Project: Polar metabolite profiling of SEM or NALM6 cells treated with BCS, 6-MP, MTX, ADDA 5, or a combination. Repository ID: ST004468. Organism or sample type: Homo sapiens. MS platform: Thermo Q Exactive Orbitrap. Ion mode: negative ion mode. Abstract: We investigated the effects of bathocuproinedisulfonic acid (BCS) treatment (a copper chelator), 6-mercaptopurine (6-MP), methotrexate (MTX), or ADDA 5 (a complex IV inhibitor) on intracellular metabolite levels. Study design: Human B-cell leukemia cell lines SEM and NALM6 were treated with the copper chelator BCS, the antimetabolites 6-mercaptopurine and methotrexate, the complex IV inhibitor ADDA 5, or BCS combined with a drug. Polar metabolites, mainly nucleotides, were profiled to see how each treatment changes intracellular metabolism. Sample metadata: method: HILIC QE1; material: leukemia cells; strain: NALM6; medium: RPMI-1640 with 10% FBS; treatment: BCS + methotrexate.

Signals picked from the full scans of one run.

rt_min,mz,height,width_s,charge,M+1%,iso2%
2.45,322.003,6.4e5,5,1,5,-
2.45,143.071,4.8e5,24,-,-,-
2.45,212.003,3.7e5,14,-,-,-
2.45,321.001,3.6e5,17,-,-,-
2.45,169.087,3.5e5,10,-,-,-
2.51,236.003,5.7e6,8,-,-,-
2.51,365.065,5.0e6,8,-,-,-
2.51,278.013,3.8e6,8,1,12,-
2.51,279.993,3.4e6,3,-,-,-
2.51,259.533,3.3e6,8,-,-,-
2.51,379.007,2.2e6,8,-,-,-
2.51,197.013,1.9e6,11,-,-,-
2.51,413.954,1.6e6,8,1,20,-
2.51,324.019,1.6e6,8,1,19,-
2.51,561.149,6.9e5,3,-,-,-
2.51,322.003,6.9e5,8,-,-,-
2.51,199.009,6.1e5,11,-,-,-
2.51,290.061,5.8e5,8,1,23,-
2.51,222.000,4.3e5,3,-,-,-
2.51,232.024,4.0e5,8,-,-,-
2.51,461.042,3.8e5,4,-,-,-
2.53,106.041,6.6e5,14,-,-,-
2.56,272.051,3.2e6,8,1,16,5
2.56,80.965,2.2e6,14,-,-,-
2.56,255.234,2.1e6,8,-,-,-
2.56,168.013,1.6e6,16,-,-,-
2.56,83.025,1.2e6,18,-,-,-
2.56,766.541,1.1e6,13,-,-,-
2.56,380.056,1.1e6,9,-,-,-
2.56,192.067,9.9e5,13,-,-,-
2.56,522.084,8.8e5,5,-,-,-
2.56,190.055,8.6e5,8,-,-,-
2.56,165.031,7.9e5,16,-,-,-
2.56,183.013,7.1e5,77,-,-,-
2.56,177.031,7.1e5,18,-,-,-
2.56,179.046,7.0e5,13,-,-,-
2.56,821.577,6.6e5,6,-,-,-
2.56,137.025,6.4e5,11,-,-,-
2.56,153.031,6.4e5,35,-,-,-
2.56,366.067,6.4e5,9,-,-,-
2.56,111.020,5.8e5,24,-,-,-
2.56,186.114,5.8e5,6,-,-,-
2.56,338.100,5.3e5,5,1,4,-
2.56,125.036,5.3e5,18,-,-,-
2.56,350.046,5.3e5,5,-,-,-
2.56,792.541,4.9e5,6,-,-,-
2.56,163.077,4.8e5,16,-,-,-
2.56,101.061,4.7e5,11,-,-,-
2.56,96.009,4.6e5,16,-,-,-
2.56,112.004,4.5e5,18,-,-,-
2.56,82.030,4.3e5,14,-,-,-
2.56,213.964,4.3e5,8,-,-,-
2.56,323.089,4.0e5,8,-,-,-
2.56,114.020,3.9e5,50,-,-,-
2.56,167.005,3.9e5,10,-,-,-
2.56,166.054,3.8e5,8,-,-,-
2.56,81.046,3.6e5,18,-,-,-
2.58,591.159,8.4e5,6,1,23,-
2.59,337.992,4.5e6,4,1,16,7
2.59,413.943,3.9e6,3,-,-,-
2.59,290.991,3.5e6,5,1,9,-
2.59,123.999,3.2e6,11,-,-,-
2.59,138.002,3.0e6,10,-,-,-
2.59,193.008,2.8e6,8,-,-,-
2.59,183.995,2.7e6,6,-,-,-
2.59,148.994,2.4e6,8,-,-,-
2.59,147.057,2.2e6,10,-,-,-
2.59,545.045,2.2e6,5,1,29,-
2.59,407.002,2.1e6,5,1,18,-
2.59,490.882,1.9e6,5,-,-,-
2.59,164.989,1.8e6,6,-,-,-
2.59,620.042,1.8e6,5,1,20,3
2.59,163.052,1.7e6,16,-,-,-
2.59,764.971,1.7e6,6,-,-,-
2.59,410.961,1.7e6,3,1,13,-
2.59,366.057,1.6e6,7,1,12,-
2.59,306.020,1.5e6,4,1,17,-
2.59,222.982,1.5e6,4,-,-,-
2.59,245.972,1.3e6,5,-,-,-
2.59,185.003,1.2e6,10,-,-,-
2.59,193.062,1.1e6,10,-,-,-
2.59,284.024,1.0e6,4,-,-,-
2.59,662.982,9.9e5,5,1,22,-
2.59,135.051,9.4e5,6,-,-,-
2.59,310.003,8.5e5,3,-,-,-
2.59,151.981,8.4e5,6,-,-,-
2.59,398.970,8.0e5,4,1,22,34
2.59,153.067,7.4e5,10,-,-,-
2.59,209.057,7.4e5,8,-,-,-
2.59,181.062,7.2e5,14,-,-,-
2.59,426.955,7.2e5,4,-,-,-
2.59,150.002,6.7e5,8,-,-,-
2.59,250.018,6.3e5,8,-,-,-
2.59,378.041,6.2e5,5,-,-,-
2.59,265.029,5.9e5,4,-,-,-
2.59,172.025,5.7e5,8,-,-,-
2.59,210.023,5.7e5,8,-,-,-
2.59,350.009,5.6e5,4,-,-,-
2.59,605.972,5.6e5,13,-,-,-
2.59,233.972,5.4e5,4,-,-,-
2.59,107.992,5.2e5,6,-,-,-
2.59,492.878,5.1e5,5,-,-,-
2.59,444.977,4.5e5,5,-,-,-
2.59,147.020,4.4e5,8,-,-,-
2.59,185.969,4.3e5,10,-,-,-
2.59,199.991,3.9e5,6,-,-,-
2.59,415.007,3.9e5,4,-,-,-
2.59,183.984,3.9e5,6,-,-,-
2.59,233.057,3.8e5,5,-,-,-
2.59,232.988,3.7e5,4,-,-,-
2.59,235.073,3.7e5,6,-,-,-
2.59,120.999,3.5e5,8,-,-,-
2.59,172.958,3.5e5,14,-,-,-
2.59,139.015,3.4e5,45,-,-,-
2.64,128.036,4.7e6,26,-,-,-
2.67,164.059,1.3e6,13,-,-,-
2.67,150.018,4.0e5,13,-,-,-
2.72,339.030,3.5e6,3,-,-,-
2.72,171.999,2.4e6,6,-,-,-
2.72,310.003,2.3e6,3,1,13,5
2.72,352.991,1.1e6,3,-,-,-
2.72,820.573,1.1e6,5,-,-,-
2.72,126.012,1.1e6,6,-,-,-
2.72,261.937,8.5e5,3,1,2,-
2.72,107.062,8.1e5,5,-,-,-
2.72,145.014,5.4e5,63,-,-,-
2.72,383.987,5.4e5,4,-,-,-
2.72,222.982,5.1e5,4,-,-,-
2.72,284.024,4.8e5,3,-,-,-
2.72,692.993,4.1e5,10,1,45,-
2.72,236.003,3.8e5,4,-,-,-
2.72,291.994,3.6e5,4,-,-,-
2.72,112.041,3.5e5,5,-,-,-
2.83,178.992,6.8e6,6,-,-,-
2.83,366.970,6.1e6,8,-,-,-
2.83,413.943,4.9e6,6,1,14,12
2.83,121.030,4.3e6,8,-,-,-
2.83,339.030,3.6e6,5,1,14,-
2.83,310.003,2.3e6,4,-,-,-
2.83,392.987,2.2e6,8,1,14,-
2.83,364.062,2.1e6,3,-,-,-
2.83,148.994,2.0e6,8,-,-,-
2.83,155.993,2.0e6,6,-,-,-
2.83,255.233,1.9e6,9,-,-,-
2.83,490.882,1.5e6,10,1,20,-
2.83,322.981,1.4e6,9,-,-,-
2.83,226.018,1.3e6,5,1,17,-
2.83,233.972,1.1e6,4,-,-,-
2.83,136.060,1.1e6,8,-,-,-
2.83,134.048,1.1e6,35,-,-,-
2.83,266.013,9.3e5,6,-,-,-
2.83,222.982,8.8e5,5,-,-,-
2.83,237.052,8.5e5,5,-,-,-
2.83,144.030,7.8e5,8,-,-,-
2.83,468.018,7.7e5,4,1,21,-
2.83,265.029,7.1e5,4,-,-,-
2.83,242.177,7.1e5,6,-,-,-
2.83,295.040,6.0e5,5,-,-,-
2.83,309.019,5.9e5,5,-,-,-
2.83,163.077,5.6e5,8,-,-,-
2.83,368.965,5.6e5,4,-,-,-
2.83,462.901,5.2e5,14,-,-,-
2.83,183.984,4.9e5,5,-,-,-
2.83,278.013,4.2e5,8,-,-,-
2.83,354.030,3.9e5,8,-,-,-
2.83,274.003,3.6e5,3,-,-,-
2.83,139.994,3.6e5,27,-,-,-
2.83,430.940,3.4e5,8,-,-,-
2.86,123.009,6.7e6,6,-,-,-
2.86,107.992,4.4e6,6,-,-,-
2.86,766.541,8.8e5,5,-,-,-
2.86,126.020,5.2e5,13,-,-,-
2.86,255.063,4.5e5,4,-,-,-
2.88,138.986,7.0e6,8,-,-,-
2.91,73.017,4.6e6,6,-,-,-
2.91,103.004,1.3e6,6,-,-,-
2.91,396.971,8.6e5,6,-,-,-
2.91,172.958,4.1e5,8,-,-,-
2.94,128.035,5.0e6,35,-,-,-
2.94,76.988,3.6e6,6,-,-,-
2.94,85.004,1.8e6,34,-,-,-
2.94,84.009,3.9e5,21,-,-,-
2.99,289.954,7.0e6,8,1,15,12
2.99,123.999,7.0e6,8,-,-,-
2.99,382.948,6.7e6,11,1,11,-
2.99,123.056,6.3e6,10,-,-,-
2.99,186.957,5.8e6,8,-,-,-
2.99,167.989,5.8e6,10,-,-,-
2.99,106.996,5.3e6,6,-,-,-
2.99,200.956,4.7e6,8,-,-,-
2.99,378.989,4.5e6,8,-,-,-
2.99,193.008,4.3e6,8,-,-,-
2.99,185.969,3.7e6,6,-,-,-
2.99,261.967,3.0e6,4,-,-,-
2.99,490.954,3.0e6,3,-,-,-
2.99,340.954,2.9e6,10,-,-,-
2.99,151.964,2.9e6,5,-,-,-
2.99,178.992,2.9e6,6,-,-,-
2.99,144.959,2.6e6,8,-,-,-
2.99,80.965,2.4e6,8,-,-,-
